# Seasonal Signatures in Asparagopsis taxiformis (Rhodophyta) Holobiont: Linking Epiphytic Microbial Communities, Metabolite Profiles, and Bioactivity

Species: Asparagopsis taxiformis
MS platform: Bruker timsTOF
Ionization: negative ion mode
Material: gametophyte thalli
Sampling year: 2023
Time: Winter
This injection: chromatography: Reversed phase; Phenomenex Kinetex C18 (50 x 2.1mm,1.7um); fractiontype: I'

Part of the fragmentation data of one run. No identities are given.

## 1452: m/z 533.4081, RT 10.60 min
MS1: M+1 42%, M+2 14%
126.9055,"2"
219.0888,"4"
473.3852,"100"
474.3864,"37"
475.3803,"6"
475.3928,"5"
476.3863,"3"

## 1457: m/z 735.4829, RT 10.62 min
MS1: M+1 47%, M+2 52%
126.9049,"25"
282.2804,"63"
283.2857,"24"
328.2851,"50"
677.4496,"41"
735.4832,"100"

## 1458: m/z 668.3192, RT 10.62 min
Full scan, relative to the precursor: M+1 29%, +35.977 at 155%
126.9063,"51"
339.3289,"100"
533.3550,"65"
534.3608,"51"

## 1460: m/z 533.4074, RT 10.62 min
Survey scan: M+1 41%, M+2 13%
126.9062,"2"
473.3866,"100"
474.3876,"35"
475.3808,"6"
475.3899,"6"

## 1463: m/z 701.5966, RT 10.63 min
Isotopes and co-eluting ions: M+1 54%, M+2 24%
227.2010,"18"
253.2108,"7"
253.2211,"4"
312.2922,"20"
313.2941,"8"
314.2960,"5"
641.5719,"100"
642.5751,"53"
643.5786,"22"

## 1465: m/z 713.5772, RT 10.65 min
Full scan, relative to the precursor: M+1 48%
669.6020,"16"
713.5774,"100"

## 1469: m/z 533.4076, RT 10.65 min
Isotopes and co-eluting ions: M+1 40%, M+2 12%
387.2736,"2"
457.3570,"3"
473.3861,"100"
474.3893,"37"
475.3912,"10"

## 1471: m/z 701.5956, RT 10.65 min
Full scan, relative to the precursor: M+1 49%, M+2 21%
197.2299,"4"
227.2021,"15"
312.2891,"11"
476.2682,"4"
531.9006,"6"
641.5728,"100"
642.5762,"50"
643.5764,"13"

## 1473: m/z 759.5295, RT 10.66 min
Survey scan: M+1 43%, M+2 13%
116.9287,"7"
126.9054,"4"
161.1003,"15"
203.8619,"4"
227.2026,"81"
228.2039,"10"
235.0800,"7"
253.0903,"5"
253.2180,"100"
254.2241,"15"
283.2680,"6"
329.2869,"9"
463.2916,"23"
464.2924,"7"
490.3104,"5"
699.5092,"13"
700.5070,"11"
757.4661,"6"

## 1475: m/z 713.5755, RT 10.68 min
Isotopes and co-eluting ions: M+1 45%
126.9067,"15"
713.5766,"100"

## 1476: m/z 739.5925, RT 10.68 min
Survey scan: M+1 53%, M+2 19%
126.9060,"17"
680.6157,"20"
692.5867,"16"
739.5928,"100"

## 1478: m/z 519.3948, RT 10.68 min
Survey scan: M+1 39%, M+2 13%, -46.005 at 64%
473.3867,"100"
474.3857,"47"
475.3911,"9"

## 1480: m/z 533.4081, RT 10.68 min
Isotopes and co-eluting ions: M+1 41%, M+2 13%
473.3859,"100"
474.3878,"32"
475.3876,"6"

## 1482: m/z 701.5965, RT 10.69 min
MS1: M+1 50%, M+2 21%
227.2023,"8"
228.2050,"5"
253.2186,"4"
254.2201,"4"
312.2918,"13"
641.5729,"100"
641.6322,"4"
642.5754,"52"
643.5740,"8"

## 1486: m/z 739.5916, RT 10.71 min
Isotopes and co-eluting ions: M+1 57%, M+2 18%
126.9046,"20"
677.4474,"16"
678.6028,"11"
680.6180,"22"
696.6701,"11"
739.5959,"100"

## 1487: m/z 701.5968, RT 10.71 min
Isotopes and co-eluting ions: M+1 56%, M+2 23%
227.2013,"4"
253.2197,"5"
254.2181,"3"
312.2920,"14"
516.2941,"3"
641.5741,"100"
642.5779,"36"
643.5707,"9"
654.6100,"3"

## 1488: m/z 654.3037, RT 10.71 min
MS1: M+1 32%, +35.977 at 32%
112.9857,"100"
118.9915,"7"
162.9815,"14"

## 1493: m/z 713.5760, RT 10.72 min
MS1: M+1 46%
713.5761,"100"

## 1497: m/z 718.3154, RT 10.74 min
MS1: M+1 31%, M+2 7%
308.2520,"11"
312.2910,"100"
313.2920,"16"
314.2851,"13"
701.5465,"13"
716.5871,"17"

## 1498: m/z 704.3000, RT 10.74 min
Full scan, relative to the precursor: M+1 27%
126.9039,"18"
641.5731,"21"
642.5767,"100"
643.5765,"48"
644.5807,"11"

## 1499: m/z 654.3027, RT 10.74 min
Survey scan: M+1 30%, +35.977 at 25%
112.9851,"37"
118.9930,"35"
162.9831,"100"
172.1054,"6"
312.2940,"35"
352.2880,"6"
601.4628,"6"

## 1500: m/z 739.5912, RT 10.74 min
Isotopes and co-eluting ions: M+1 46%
283.2863,"25"
677.4508,"32"
680.6202,"39"
681.6218,"23"
692.5823,"16"
737.4902,"16"
739.5932,"100"

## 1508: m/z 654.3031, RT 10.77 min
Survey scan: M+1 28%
112.9855,"8"
118.9927,"45"
162.9824,"100"
163.9843,"5"
165.0137,"4"
248.7516,"3"
312.2594,"5"
312.2910,"30"
313.2866,"6"
313.2953,"8"

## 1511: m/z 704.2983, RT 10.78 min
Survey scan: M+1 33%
312.2908,"16"
641.5728,"15"
642.5758,"100"
643.5780,"32"
644.5784,"9"

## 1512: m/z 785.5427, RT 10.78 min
235.0843,"3"
253.2177,"100"
254.2209,"14"
255.2307,"2"
489.3088,"16"
490.3082,"5"
531.3727,"3"
532.3717,"3"
725.5222,"7"
726.5229,"4"
769.6423,"2"

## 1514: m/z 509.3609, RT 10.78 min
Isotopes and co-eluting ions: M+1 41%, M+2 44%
433.2549,"100"

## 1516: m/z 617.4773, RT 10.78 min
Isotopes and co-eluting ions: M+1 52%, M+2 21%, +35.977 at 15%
363.1852,"98"
364.1886,"28"
365.1892,"10"
531.3716,"100"
532.3740,"21"
533.3705,"8"
570.5162,"10"
601.4506,"43"
602.4514,"32"
603.4561,"10"
617.4855,"43"

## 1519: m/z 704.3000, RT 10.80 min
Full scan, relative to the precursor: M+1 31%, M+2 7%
312.2826,"9"
312.2909,"14"
641.5772,"20"
642.5776,"100"
643.5770,"75"
644.5701,"16"

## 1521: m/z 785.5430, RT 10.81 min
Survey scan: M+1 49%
253.2178,"100"
254.2216,"17"
489.3052,"13"
490.3101,"6"
531.3746,"2"
725.5223,"8"
726.5221,"3"

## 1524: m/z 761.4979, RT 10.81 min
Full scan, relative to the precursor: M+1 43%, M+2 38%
126.9050,"19"
161.1012,"100"
163.0945,"7"
227.2028,"15"
253.2178,"17"
254.2175,"15"
329.2884,"57"
330.2924,"10"
331.2840,"12"
463.2938,"10"
675.4611,"8"
761.4979,"45"

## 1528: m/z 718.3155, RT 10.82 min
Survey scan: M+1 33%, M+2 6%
126.9053,"4"
312.2907,"100"
313.2939,"27"
314.3017,"4"
364.4433,"4"
515.2783,"5"
680.6119,"4"
716.6004,"5"

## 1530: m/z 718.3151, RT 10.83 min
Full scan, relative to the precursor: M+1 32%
312.2906,"100"
313.2952,"27"
532.2854,"3"
578.2727,"4"
716.5683,"3"
716.5988,"8"

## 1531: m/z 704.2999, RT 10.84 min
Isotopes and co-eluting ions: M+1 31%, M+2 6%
126.9057,"11"
312.2789,"6"
312.2921,"17"
641.5760,"19"
642.5768,"100"
643.5766,"49"
644.5833,"8"
702.5563,"9"

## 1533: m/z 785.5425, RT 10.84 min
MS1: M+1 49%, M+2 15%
235.0833,"3"
253.2182,"100"
254.2217,"13"
489.3069,"15"
490.3108,"4"
531.3683,"4"
725.5214,"8"

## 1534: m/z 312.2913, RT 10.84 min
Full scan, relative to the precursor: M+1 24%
172.8424,"55"
312.2924,"100"

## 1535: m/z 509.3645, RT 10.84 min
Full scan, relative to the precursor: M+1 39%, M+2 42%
364.1861,"100"

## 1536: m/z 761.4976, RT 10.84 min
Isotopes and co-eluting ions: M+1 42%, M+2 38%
125.0220,"10"
126.9034,"18"
161.0998,"100"
162.1033,"11"
199.1693,"13"
227.2024,"45"
228.2050,"11"
253.2173,"25"
329.2874,"91"
330.2927,"15"
745.5535,"11"
761.4976,"57"

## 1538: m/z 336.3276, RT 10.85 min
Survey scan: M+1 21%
241.2165,"4"
336.3279,"100"

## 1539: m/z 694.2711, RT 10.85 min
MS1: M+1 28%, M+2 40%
126.9063,"100"

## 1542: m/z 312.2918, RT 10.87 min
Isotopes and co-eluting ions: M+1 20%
264.2705,"35"
312.2906,"100"
